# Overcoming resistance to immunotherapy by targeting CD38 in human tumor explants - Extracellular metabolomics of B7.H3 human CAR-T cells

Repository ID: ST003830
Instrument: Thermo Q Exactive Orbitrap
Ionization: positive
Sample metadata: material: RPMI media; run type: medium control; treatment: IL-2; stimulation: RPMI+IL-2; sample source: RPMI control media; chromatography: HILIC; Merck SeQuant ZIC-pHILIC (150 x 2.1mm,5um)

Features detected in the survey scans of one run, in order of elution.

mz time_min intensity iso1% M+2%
232.082 3.48 6.6e5 - -
368.139 3.48 3.5e5 - -
229.082 3.48 3.1e5 - -
343.131 3.50 3.4e5 - -
289.103 3.52 1.9e6 - -
207.074 3.52 1.1e6 - -
154.061 3.52 1.0e6 - -
149.071 3.52 1.0e6 - -
274.092 3.52 6.8e5 - -
233.092 3.52 6.0e5 - -
268.118 3.52 5.7e5 - -
183.077 3.52 4.1e5 - -
153.066 3.52 4.0e5 - -
100.039 3.52 3.1e5 - -
281.005 3.52 3.0e5 - -
127.087 3.54 3.3e6 8 -
186.076 3.54 2.9e6 - -
167.082 3.54 1.8e6 10 -
151.098 3.54 1.1e6 - -
137.082 3.54 1.0e6 - -
201.087 3.54 8.6e5 - -
195.077 3.54 8.2e5 - -
126.055 3.54 7.7e5 - -
188.092 3.54 7.6e5 - -
169.061 3.54 6.5e5 - -
184.133 3.54 5.3e5 - -
205.127 3.54 4.0e5 - -
245.113 3.54 3.8e5 - -
109.076 3.54 3.7e5 - -
129.102 3.54 3.7e5 - -
245.150 3.54 3.4e5 - -
154.086 3.54 3.3e5 - -
244.079 3.54 3.3e5 - -
137.046 3.56 6.1e5 - -
139.050 3.58 9.8e5 - -
286.104 3.58 6.3e5 - -
338.342 3.58 3.9e5 - -
202.071 3.58 3.3e5 - -
245.027 3.58 3.3e5 - -
206.066 3.58 3.2e5 - -
